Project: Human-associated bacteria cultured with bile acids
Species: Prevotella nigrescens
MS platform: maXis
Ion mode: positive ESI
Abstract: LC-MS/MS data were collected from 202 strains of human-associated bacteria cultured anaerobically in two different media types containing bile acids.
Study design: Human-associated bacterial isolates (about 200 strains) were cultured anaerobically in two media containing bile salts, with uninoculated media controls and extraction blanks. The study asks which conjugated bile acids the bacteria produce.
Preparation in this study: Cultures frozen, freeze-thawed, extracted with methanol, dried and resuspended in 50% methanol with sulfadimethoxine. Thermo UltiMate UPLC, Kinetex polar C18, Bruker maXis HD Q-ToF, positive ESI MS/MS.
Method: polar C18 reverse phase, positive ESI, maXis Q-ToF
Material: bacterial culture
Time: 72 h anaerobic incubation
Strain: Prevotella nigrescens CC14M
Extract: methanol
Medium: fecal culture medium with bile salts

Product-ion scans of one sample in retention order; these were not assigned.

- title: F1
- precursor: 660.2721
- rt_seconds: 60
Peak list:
86.0962 ... 38
97.0298 ... 147
115.0399 ... 107
133.0521 ... 64
152.0584 ... 47
164.1123 ... 46
171.0796 ... 31
185.0985 ... 33
190.0724 ... 37
199.0676 ... 29
200.1310 ... 127
201.1332 ... 38
207.1163 ... 25
210.1153 ... 64
218.1392 ... 101
219.1451 ... 36
228.0937 ... 26
228.1236 ... 182
246.1337 ... 1000
247.1387 ... 98
248.1394 ... 60
264.1437 ... 123
273.1210 ... 32
339.1482 ... 27
378.1774 ... 210
379.1835 ... 36
396.1865 ... 72
472.2060 ... 32
497.1758 ... 29
501.2506 ... 34
510.2100 ... 62
535.2809 ... 30
558.2485 ... 27
596.2514 ... 27
642.2479 ... 37
643.2704 ... 39

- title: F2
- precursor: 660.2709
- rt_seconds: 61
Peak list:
85.0281 ... 32
97.0289 ... 226
98.0291 ... 25
115.0380 ... 163
131.0565 ... 28
132.0984 ... 38
133.0494 ... 63
144.1026 ... 27
147.0773 ... 23
171.0770 ... 49
174.1148 ... 36
182.1151 ... 74
200.1299 ... 75
211.0562 ... 72
218.1400 ... 121
224.0785 ... 26
228.1245 ... 164
229.0740 ... 72
229.1294 ... 33
242.1206 ... 62
243.0671 ... 23
246.1340 ... 1000
247.1366 ... 126
264.1465 ... 127
275.1400 ... 30
315.1678 ... 23
332.1724 ... 38
340.1620 ... 32
364.0603 ... 24
378.1834 ... 69
379.1815 ... 27
510.2106 ... 51
569.3267 ... 27
596.2581 ... 39
629.3783 ... 25
642.2694 ... 32

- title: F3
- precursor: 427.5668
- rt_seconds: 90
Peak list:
86.0595 ... 30
120.0812 ... 72
131.0557 ... 38
133.0590 ... 24
136.0403 ... 41
136.0649 ... 31
147.0782 ... 30
149.0757 ... 27
152.0597 ... 25
157.0716 ... 21
166.0869 ... 66
170.1137 ... 27
178.0861 ... 50
198.0910 ... 37
211.1223 ... 22
234.1138 ... 240
235.1183 ... 24
244.0981 ... 52
252.1175 ... 46
252.9732 ... 22
262.1053 ... 207
263.1143 ... 21
280.1177 ... 1000
281.1241 ... 47
291.0953 ... 20
298.1269 ... 23
335.8961 ... 20
366.1599 ... 63
384.1522 ... 25
412.1601 ... 66

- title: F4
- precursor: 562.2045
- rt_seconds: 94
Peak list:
87.0307 ... 53
88.0381 ... 28
91.0378 ... 36
97.0307 ... 80
103.0547 ... 27
112.0499 ... 34
115.0409 ... 61
120.0815 ... 69
133.0513 ... 28
136.0641 ... 38
143.1211 ... 25
156.0898 ... 30
166.0866 ... 31
171.0790 ... 47
177.1030 ... 26
178.0857 ... 69
189.0875 ... 99
199.0935 ... 26
202.0892 ... 33
211.0627 ... 37
216.1054 ... 50
220.1016 ... 30
229.0687 ... 26
231.1108 ... 28
234.1131 ... 299
235.1147 ... 40
244.0977 ... 83
252.1229 ... 47
262.1089 ... 260
263.1127 ... 41
280.1184 ... 1000
281.1211 ... 135
298.1348 ... 45
345.1024 ... 32
412.1648 ... 40
471.2405 ... 26

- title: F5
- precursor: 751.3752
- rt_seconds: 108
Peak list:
85.0253 ... 122
129.1000 ... 84
145.0474 ... 96
147.1129 ... 110
173.0965 ... 76
244.1662 ... 82
276.1117 ... 118
279.1000 ... 96
286.1443 ... 88
297.1467 ... 94
301.1900 ... 400
307.6847 ... 86
319.0289 ... 92
372.2281 ... 96
380.1525 ... 190
423.1959 ... 114
424.2160 ... 84
426.8366 ... 100
451.1913 ... 124
469.2751 ... 162
477.5497 ... 92
482.6917 ... 90
491.5696 ... 80
508.2201 ... 90
520.9330 ... 98
521.7439 ... 98
547.1107 ... 112
560.1029 ... 88
563.0931 ... 102
606.1656 ... 104
616.1753 ... 78
622.9865 ... 80
673.7296 ... 96
691.3239 ... 88
737.2917 ... 96
751.3682 ... 1000

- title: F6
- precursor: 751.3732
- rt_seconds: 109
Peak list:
127.0889 ... 150
148.0621 ... 66
155.0820 ... 105
175.0607 ... 66
189.0871 ... 119
212.1068 ... 73
226.0941 ... 109
244.1651 ... 223
259.0002 ... 76
283.1059 ... 484
301.1863 ... 199
302.1909 ... 93
332.9570 ... 100
353.1796 ... 93
380.1651 ... 95
430.1501 ... 83
451.9838 ... 64
469.1894 ... 78
469.2836 ... 173
487.1988 ... 60
488.0518 ... 79
488.1888 ... 66
508.3719 ... 71
526.2529 ... 95
533.0499 ... 97
547.5797 ... 81
564.2363 ... 100
597.3239 ... 83
616.2672 ... 64
639.6467 ... 66
641.0962 ... 78
641.9991 ... 66
662.9062 ... 64
723.2581 ... 79
730.3017 ... 78
751.3763 ... 1000

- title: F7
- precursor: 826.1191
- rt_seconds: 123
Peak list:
146.0618 ... 47
188.0706 ... 390
189.0778 ... 83
205.0987 ... 191
622.0305 ... 1000
623.0279 ... 150

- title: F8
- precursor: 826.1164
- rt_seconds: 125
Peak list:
188.0706 ... 339
189.0743 ... 57
205.1007 ... 138
206.1008 ... 27
540.0104 ... 32
622.0293 ... 1000
623.0270 ... 171
624.0383 ... 20

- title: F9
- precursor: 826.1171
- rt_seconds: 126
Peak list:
146.0612 ... 33
188.0711 ... 437
189.0743 ... 34
205.0994 ... 144
206.1013 ... 47
540.0120 ... 26
622.0294 ... 1000
623.0299 ... 150

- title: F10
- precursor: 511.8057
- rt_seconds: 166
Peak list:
86.0972 ... 985
120.0851 ... 363
124.0796 ... 202
129.0992 ... 146
136.0755 ... 671
143.1180 ... 177
167.0854 ... 175
169.1357 ... 204
185.1652 ... 1000
197.1320 ... 179
213.1599 ... 288
214.1638 ... 385
215.0869 ... 150
229.1541 ... 196
233.1291 ... 829
234.1286 ... 227
235.1481 ... 329
239.1828 ... 179
242.1590 ... 183
244.1283 ... 152
256.1818 ... 281
261.1280 ... 671
262.1227 ... 158
295.1666 ... 217
340.1848 ... 213
355.1656 ... 192
402.2128 ... 208
405.7316 ... 948
406.2383 ... 506
406.7332 ... 352
419.2353 ... 242
434.2375 ... 340
451.2693 ... 227
454.2376 ... 158
499.2654 ... 152
509.2610 ... 198

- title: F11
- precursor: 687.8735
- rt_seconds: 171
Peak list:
84.0432 ... 162
86.0955 ... 403
136.0753 ... 201
147.0777 ... 180
166.0882 ... 164
212.1075 ... 286
213.0908 ... 252
213.1236 ... 317
226.1597 ... 164
229.1584 ... 338
230.1166 ... 354
240.0944 ... 248
245.1152 ... 198
258.1100 ... 376
303.0916 ... 230
340.1528 ... 700
357.1773 ... 421
390.2130 ... 173
401.2500 ... 147
426.2412 ... 160
435.2702 ... 194
436.2659 ... 205
453.2374 ... 146
470.2672 ... 166
518.2515 ... 201
527.2751 ... 142
591.8345 ... 362
592.3328 ... 146
662.3986 ... 304
663.4056 ... 167
667.1534 ... 455
676.7817 ... 139
678.8633 ... 640
679.3666 ... 1000
679.8718 ... 180
687.8664 ... 363

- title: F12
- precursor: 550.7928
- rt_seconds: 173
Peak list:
86.0972 ... 334
116.0702 ... 38
133.0620 ... 56
136.0760 ... 1000
137.0802 ... 83
143.1186 ... 48
155.0797 ... 78
171.1138 ... 83
175.1186 ... 170
183.1494 ... 91
193.0988 ... 81
213.0861 ... 83
217.1343 ... 95
221.0931 ... 50
230.1144 ... 548
231.1184 ... 64
235.1457 ... 107
240.1691 ... 39
243.1399 ... 40
245.1275 ... 54
249.1610 ... 110
252.1352 ... 79
258.1082 ... 55
261.1250 ... 38
263.1405 ... 66
277.1564 ... 41
288.2036 ... 78
334.1773 ... 197
337.2236 ... 225
338.2252 ... 49
365.2187 ... 152
371.1940 ... 71
401.2874 ... 82
419.2721 ... 36
512.3226 ... 47
529.3473 ... 169

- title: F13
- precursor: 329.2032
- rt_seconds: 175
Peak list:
98.0616 ... 80
103.0574 ... 36
114.0936 ... 39
116.0730 ... 64
120.0815 ... 498
121.0854 ... 80
126.0579 ... 133
126.0962 ... 47
131.0503 ... 67
136.1148 ... 97
143.1196 ... 53
143.1561 ... 60
149.0582 ... 41
166.0875 ... 104
167.1184 ... 45
169.1314 ... 54
171.1500 ... 864
172.9702 ... 39
181.0678 ... 36
181.1371 ... 186
196.1119 ... 39
197.1309 ... 199
199.1442 ... 1000
199.1862 ... 56
200.1514 ... 112
235.1837 ... 49
245.1274 ... 38
255.1163 ... 46
263.1381 ... 627
264.1480 ... 100
278.1844 ... 37
280.1974 ... 118
289.9604 ... 39
294.1852 ... 56
296.1991 ... 237
298.2086 ... 197

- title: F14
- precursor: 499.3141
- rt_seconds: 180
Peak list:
86.0970 ... 1000
87.1030 ... 229
115.0826 ... 150
130.0645 ... 154
132.0838 ... 167
136.0762 ... 645
159.0903 ... 290
183.1491 ... 539
187.1077 ... 171
209.0983 ... 191
211.1419 ... 167
213.1192 ... 338
217.1276 ... 150
220.1733 ... 157
231.1696 ... 635
234.1006 ... 157
236.1430 ... 181
239.1524 ... 403
256.1690 ... 195
265.1731 ... 345
281.1649 ... 208
290.1700 ... 208
313.6915 ... 433
319.1924 ... 184
327.6857 ... 150
328.1789 ... 150
328.2030 ... 171
363.1205 ... 191
377.1985 ... 215
402.2016 ... 184
410.2524 ... 160
413.0926 ... 218
418.1623 ... 167
437.2449 ... 160
439.1693 ... 201
441.2462 ... 212

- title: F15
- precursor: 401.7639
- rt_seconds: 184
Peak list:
86.0966 ... 148
87.1022 ... 43
110.0712 ... 199
132.1027 ... 38
138.0633 ... 41
158.0994 ... 29
166.0621 ... 164
167.0686 ... 45
178.1351 ... 59
183.1517 ... 64
206.1283 ... 38
211.1468 ... 69
223.1570 ... 188
224.1620 ... 94
229.1543 ... 709
230.1619 ... 112
231.1641 ... 29
233.1439 ... 51
234.1248 ... 228
250.0431 ... 25
251.1517 ... 1000
252.1548 ... 85
261.1359 ... 170
279.1514 ... 59
280.1542 ... 43
291.2200 ... 31
305.9897 ... 30
318.2320 ... 52
319.2121 ... 58
324.2314 ... 47
346.2279 ... 45
364.2347 ... 532
365.2401 ... 170
366.2367 ... 43
376.1980 ... 346
377.2024 ... 31

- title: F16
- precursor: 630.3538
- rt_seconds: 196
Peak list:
86.0963 ... 43
110.0711 ... 47
136.0735 ... 25
187.1119 ... 117
215.1017 ... 78
229.1552 ... 1000
230.1606 ... 125
232.1621 ... 27
251.1522 ... 59
313.1484 ... 29
342.1982 ... 33
344.1482 ... 47
357.1822 ... 26
365.1904 ... 41
371.1591 ... 41
398.7477 ... 23
406.2704 ... 23
439.2980 ... 40
458.1863 ... 75
462.2867 ... 41
478.2812 ... 38
494.2417 ... 40
508.8804 ... 22
571.2720 ... 76
572.2750 ... 28
583.3179 ... 20
607.3276 ... 28
621.2965 ... 28

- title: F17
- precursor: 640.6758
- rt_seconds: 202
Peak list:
86.0970 ... 167
136.0763 ... 1000
181.0994 ... 395
187.1420 ... 55
230.1131 ... 64
231.1754 ... 133
245.1315 ... 57
247.1065 ... 69
258.1104 ... 68
264.1397 ... 133
275.1014 ... 135
292.1316 ... 504
293.1315 ... 163
300.1573 ... 54
322.2096 ... 52
333.0627 ... 465
334.0677 ... 123
469.7372 ... 63
496.2695 ... 53
526.2626 ... 53
526.6110 ... 58
561.2407 ... 76
578.3113 ... 85
579.3022 ... 57
580.3177 ... 68
581.8138 ... 57
634.3005 ... 54
636.3182 ... 89
640.6727 ... 116

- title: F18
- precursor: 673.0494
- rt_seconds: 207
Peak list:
84.0452 ... 229
84.0831 ... 146
86.0981 ... 505
101.0729 ... 605
119.0826 ... 149
136.0727 ... 188
150.0578 ... 312
151.0875 ... 160
155.1207 ... 155
171.1523 ... 218
199.1087 ... 254
199.1464 ... 1000
211.1470 ... 191
227.1023 ... 812
231.1705 ... 152
249.1606 ... 699
258.1086 ... 265
266.1211 ... 202
266.1910 ... 155
292.1644 ... 249
324.2288 ... 155
335.6664 ... 149
342.1825 ... 552
359.2085 ... 168
401.0873 ... 185
434.9075 ... 157
441.1527 ... 163
455.2631 ... 196
475.2201 ... 384
481.2794 ... 185
526.3210 ... 166
554.3401 ... 174
573.2675 ... 152
583.3267 ... 235
590.1995 ... 149
641.8397 ... 287

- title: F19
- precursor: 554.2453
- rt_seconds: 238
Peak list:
104.0518 ... 13
148.0009 ... 16
183.0809 ... 11
207.1069 ... 15
220.9310 ... 21
222.1551 ... 16
233.1396 ... 13
234.9224 ... 10
242.1142 ... 10
246.0130 ... 11
246.1662 ... 12
270.1101 ... 13
342.2021 ... 11
348.2067 ... 10
392.0746 ... 15
396.2727 ... 12
399.0511 ... 15
400.8328 ... 10
401.2280 ... 17
408.0628 ... 12
440.2101 ... 14
453.2605 ... 12
464.1300 ... 14
476.9057 ... 17
488.5555 ... 12
501.2283 ... 16
518.1956 ... 14
518.2280 ... 25
519.2216 ... 12
532.4245 ... 12
536.1642 ... 10
536.2321 ... 98
537.2430 ... 46
538.2366 ... 38
551.9075 ... 13
554.2464 ... 1000

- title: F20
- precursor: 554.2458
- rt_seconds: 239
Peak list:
84.0823 ... 11
86.1007 ... 14
116.9177 ... 7
131.1138 ... 10
142.9459 ... 21
184.0745 ... 9
201.1333 ... 11
219.9949 ... 8
242.9229 ... 8
243.1389 ... 12
250.1342 ... 12
261.8940 ... 9
296.1975 ... 7
325.1131 ... 13
326.9855 ... 8
358.9240 ... 9
383.1513 ... 8
410.2319 ... 10
411.2221 ... 7
445.1432 ... 8
445.1976 ... 8
452.9087 ... 9
453.2081 ... 9
483.2534 ... 15
500.1880 ... 10
500.2146 ... 14
501.2143 ... 17
503.2481 ... 8
507.8678 ... 12
516.2164 ... 7
518.2196 ... 14
536.2392 ... 96
537.2445 ... 39
538.2352 ... 22
544.8752 ... 11
554.2464 ... 1000

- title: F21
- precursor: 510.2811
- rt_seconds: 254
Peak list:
80.9539 ... 30
117.9976 ... 27
134.9394 ... 22
158.9647 ... 17
175.0349 ... 32
178.8705 ... 18
206.0945 ... 21
241.1627 ... 18
249.1435 ... 23
251.1295 ... 19
253.1999 ... 12
269.1844 ... 22
285.8849 ... 25
294.0492 ... 14
301.9645 ... 25
327.9994 ... 21
338.1654 ... 19
339.8748 ... 16
353.2382 ... 16
359.2144 ... 17
366.1331 ... 32
383.7837 ... 20
390.9569 ... 12
415.2385 ... 30
423.8416 ... 20
467.1491 ... 14
474.2508 ... 23
484.3052 ... 25
493.0591 ... 16
494.3672 ... 14
507.2159 ... 14
507.2664 ... 18
508.2509 ... 18
510.2834 ... 1000

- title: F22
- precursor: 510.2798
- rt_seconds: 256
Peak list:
84.0832 ... 34
88.0512 ... 38
115.9581 ... 30
119.9897 ... 37
143.0465 ... 29
150.8918 ... 41
164.9306 ... 34
182.0810 ... 33
197.1302 ... 34
209.9648 ... 63
214.1557 ... 33
216.9225 ... 33
219.1060 ... 44
240.8678 ... 46
290.8729 ... 46
310.1355 ... 45
313.2663 ... 28
314.8329 ... 45
337.2530 ... 31
350.1634 ... 39
364.9450 ... 28
374.7596 ... 37
379.1601 ... 47
435.0483 ... 49
444.7511 ... 30
452.2150 ... 32
455.2545 ... 33
456.2425 ... 32
458.2398 ... 30
467.2656 ... 51
471.1967 ... 44
474.2788 ... 57
475.2746 ... 30
505.0714 ... 40
506.7899 ... 39
510.2818 ... 1000

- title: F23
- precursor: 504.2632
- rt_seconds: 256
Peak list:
90.9734 ... 61
98.9875 ... 37
99.9867 ... 42
127.0863 ... 62
128.9531 ... 79
136.9234 ... 32
175.1153 ... 59
228.1079 ... 49
247.0174 ... 56
273.1155 ... 32
294.9901 ... 46
335.1951 ... 34
340.8665 ... 39
358.2224 ... 41
359.1007 ... 38
366.0411 ... 59
370.9772 ... 32
404.2001 ... 39
419.0003 ... 62
434.0331 ... 48
449.2541 ... 41
460.2708 ... 38
468.2111 ... 39
485.0178 ... 33
486.2482 ... 139
487.2518 ... 30
488.3319 ... 56
497.2378 ... 38
504.2626 ... 1000

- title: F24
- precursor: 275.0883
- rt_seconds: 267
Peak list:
84.9609 ... 118
88.0737 ... 668
91.0521 ... 183
100.9804 ... 243
102.0891 ... 450
106.0864 ... 1000
133.0656 ... 243
174.1469 ... 302
175.0749 ... 172
185.0666 ... 284
185.1402 ... 284
188.0697 ... 237
189.0040 ... 219
191.1012 ... 302
198.9625 ... 148
206.1468 ... 183
206.9763 ... 225
229.1563 ... 231
231.2471 ... 260
249.0217 ... 172
254.8732 ... 195
256.2722 ... 550
273.1302 ... 361

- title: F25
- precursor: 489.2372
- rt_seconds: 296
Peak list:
80.9482 ... 854
83.0891 ... 121
146.1132 ... 80
170.0981 ... 66
193.0953 ... 83
199.1472 ... 102
207.1339 ... 78
214.1631 ... 136
227.1392 ... 126
251.1719 ... 71
253.0827 ... 76
305.1338 ... 93
310.2594 ... 76
355.2598 ... 73
355.6886 ... 85
356.2717 ... 85
393.2163 ... 73
398.2408 ... 71
411.2133 ... 73
421.7466 ... 81
429.2321 ... 489
431.2757 ... 1000
432.2842 ... 256
433.2433 ... 73
438.2316 ... 92
447.2418 ... 875
448.2464 ... 122
453.2555 ... 504
454.2553 ... 299
457.2558 ... 70
458.7583 ... 141
465.2612 ... 528
466.2596 ... 233
471.2688 ... 68
483.2667 ... 122
487.2608 ... 92

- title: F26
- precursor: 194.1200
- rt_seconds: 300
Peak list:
94.0418 ... 71
104.0063 ... 89
104.9842 ... 69
107.0500 ... 749
109.9591 ... 50
112.0270 ... 132
123.0630 ... 75
127.0796 ... 103
135.0440 ... 1000
141.9843 ... 82
151.0392 ... 80
168.8592 ... 68

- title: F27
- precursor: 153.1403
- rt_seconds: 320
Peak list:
96.0817 ... 372
98.9624 ... 65
106.9532 ... 97
125.1056 ... 46
153.1388 ... 1000

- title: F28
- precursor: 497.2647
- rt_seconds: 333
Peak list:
83.0610 ... 345
98.9766 ... 27
124.9906 ... 75
140.9820 ... 34
185.0103 ... 66
194.9335 ... 39
203.0216 ... 37
232.0456 ... 34
233.0463 ... 44
253.0707 ... 34
260.0746 ... 38
269.0693 ... 40
295.0851 ... 34
303.1183 ... 26
306.8280 ... 34
313.0948 ... 70
319.0938 ... 34
337.1064 ... 46
346.1855 ... 43
348.8581 ... 31
351.0124 ... 22
366.8954 ... 26
378.2195 ... 46
391.8175 ... 41
409.3061 ... 34
437.1502 ... 44
437.1943 ... 1000
437.4553 ... 28
438.1966 ... 173
439.2021 ... 24
471.1486 ... 27
472.1705 ... 61
495.2642 ... 34

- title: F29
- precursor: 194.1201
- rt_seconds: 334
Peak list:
91.0532 ... 48
106.0701 ... 41
107.0497 ... 891
107.0840 ... 39
124.1097 ... 54
125.9614 ... 44
135.0436 ... 1000
136.0494 ... 214
136.9408 ... 36
149.0325 ... 45
153.9285 ... 31
154.9405 ... 41
194.1179 ... 92

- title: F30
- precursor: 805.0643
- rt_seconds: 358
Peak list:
413.2672 ... 22
415.2824 ... 1000
416.2849 ... 199
417.2872 ... 22
433.2927 ... 153
434.2964 ... 36

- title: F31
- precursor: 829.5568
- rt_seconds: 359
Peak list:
184.0732 ... 44
357.2806 ... 24
415.2821 ... 81
434.2906 ... 26
435.2543 ... 30
436.2476 ... 30
437.1944 ... 222
437.2646 ... 1000
438.2076 ... 25
438.2675 ... 225
439.2758 ... 33
440.2751 ... 28
455.2846 ... 24
456.2802 ... 21
578.2112 ... 24
617.8691 ... 26
642.5859 ... 21
702.5543 ... 24
829.5598 ... 80

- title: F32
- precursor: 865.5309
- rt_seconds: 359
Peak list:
80.9484 ... 164
82.9448 ... 79
184.0753 ... 23
240.1305 ... 26
241.1891 ... 31
254.8989 ... 21
337.2743 ... 30
386.9574 ... 35
392.1748 ... 29
404.9066 ... 26
431.2376 ... 41
433.3133 ... 27
435.2444 ... 30
437.2645 ... 232
438.2620 ... 135
449.2686 ... 73
467.2648 ... 31
472.2225 ... 42
473.2413 ... 1000
474.1948 ... 34
474.2440 ... 237
475.2313 ... 442
476.2315 ... 79
476.9760 ... 22
477.2788 ... 23
478.2923 ... 67
563.9237 ... 23
609.3000 ... 26
628.8938 ... 40
658.2070 ... 34
667.1108 ... 22
684.6537 ... 25
738.4391 ... 25
740.1437 ... 27
796.4236 ... 35
825.5457 ... 24

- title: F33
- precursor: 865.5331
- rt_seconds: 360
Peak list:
76.0385 ... 21
80.9484 ... 121
82.9455 ... 58
110.0682 ... 23
117.1592 ... 34
221.1571 ... 29
247.0115 ... 29
263.2413 ... 23
284.1839 ... 24
307.1026 ... 22
318.3848 ... 26
337.2715 ... 52
435.2523 ... 26
437.2690 ... 186
438.2695 ... 34
459.0768 ... 23
469.2615 ... 24
473.2391 ... 1000
473.3434 ... 27
473.9403 ... 26
474.2433 ... 292
475.2423 ... 284
476.2350 ... 47
477.2690 ... 49
477.3271 ... 29
478.2896 ... 43
506.2752 ... 24
513.2711 ... 30
514.9526 ... 25
533.2507 ... 22
734.1373 ... 26
809.0593 ... 29
823.5208 ... 30
824.5325 ... 43
825.5567 ... 25
826.4571 ... 24

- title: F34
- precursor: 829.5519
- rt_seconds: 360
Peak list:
95.0833 ... 22
184.0768 ... 80
194.9448 ... 29
215.1773 ... 23
323.9924 ... 21
371.1689 ... 20
415.2899 ... 24
416.2882 ... 24
417.2776 ... 23
435.2523 ... 31
436.2230 ... 26
437.1127 ... 23
437.1962 ... 171
437.2642 ... 1000
437.8410 ... 22
438.2008 ... 27
438.2744 ... 252
438.7059 ... 24
439.2693 ... 96
453.2584 ... 25
455.2653 ... 53
458.2461 ... 28
522.2509 ... 21
542.6390 ... 40
548.7427 ... 29
563.2378 ... 22
715.4250 ... 26
767.9973 ... 20
780.1091 ... 26
780.4555 ... 27
790.7178 ... 22
827.5322 ... 23
829.5551 ... 31

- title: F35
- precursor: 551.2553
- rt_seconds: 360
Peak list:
84.0439 ... 62
95.0094 ... 66
157.0807 ... 35
158.1537 ... 54
158.9660 ... 166
201.1003 ... 37
217.1922 ... 65
224.9410 ... 49
225.1695 ... 48
236.1707 ... 77
336.9476 ... 92
352.1496 ... 48
357.2811 ... 100
375.2485 ... 49
408.1748 ... 49
413.2331 ... 39
415.2784 ... 433
431.2497 ... 79
432.2452 ... 49
433.2901 ... 71
437.2612 ... 1000
438.0142 ... 51
438.2697 ... 299
439.0763 ... 57
439.2717 ... 134
440.7578 ... 48
453.1930 ... 39
453.2595 ... 60
454.1973 ... 66
471.1968 ... 46
490.2001 ... 77
492.2581 ... 55
505.1763 ... 60
505.2419 ... 208
509.2112 ... 54
535.2327 ... 62

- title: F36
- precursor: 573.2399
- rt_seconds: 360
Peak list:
124.0463 ... 82
141.0953 ... 87
177.0257 ... 98
181.0085 ... 91
217.0946 ... 54
230.1130 ... 93
233.0726 ... 78
323.1413 ... 74
366.9388 ... 69
390.2720 ... 72
412.1557 ... 111
415.2475 ... 69
418.8291 ... 56
419.2599 ... 67
427.0370 ... 87
431.2459 ... 213
433.2023 ... 104
437.2688 ... 1000
438.2670 ... 178
447.1802 ... 46
455.2675 ... 91
479.1647 ... 63
505.2401 ... 262
513.1665 ... 78
516.9558 ... 91
529.2336 ... 65
541.3130 ... 78
545.1628 ... 85
551.1655 ... 48

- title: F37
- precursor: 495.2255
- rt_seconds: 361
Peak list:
83.0619 ... 65
153.0812 ... 58
158.9745 ... 67
173.1359 ... 80
189.1709 ... 109
216.0404 ... 76
216.9209 ... 47
226.9468 ... 71
231.9261 ... 56
237.1467 ... 78
288.8623 ... 60
314.8612 ... 53
322.8178 ... 51
327.0375 ... 80
357.1895 ... 56
385.1579 ... 67
413.1872 ... 60
413.2315 ... 64
415.1189 ... 74
429.2224 ... 60
432.2556 ... 45
437.2563 ... 1000
437.3436 ... 56
438.2686 ... 238
439.2836 ... 147
441.2156 ... 83
443.1191 ... 85
451.2791 ... 47
468.1791 ... 38
495.2205 ... 201

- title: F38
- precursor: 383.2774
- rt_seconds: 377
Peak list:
89.0048 ... 57
120.9869 ... 61
184.0699 ... 109
184.9836 ... 88
229.1557 ... 90
236.2359 ... 74
240.1389 ... 53
241.0321 ... 88
273.9401 ... 90
317.2090 ... 45
324.3244 ... 66
383.2821 ... 1000

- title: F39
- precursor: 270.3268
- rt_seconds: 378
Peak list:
113.9436 ... 124
135.1154 ... 151
145.1000 ... 116
157.1001 ... 191
186.2208 ... 1000
187.2309 ... 390
205.1972 ... 155
215.0422 ... 104
229.0468 ... 92

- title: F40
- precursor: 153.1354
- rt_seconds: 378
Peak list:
125.1076 ... 110
133.0732 ... 65
138.1032 ... 92
153.1383 ... 1000
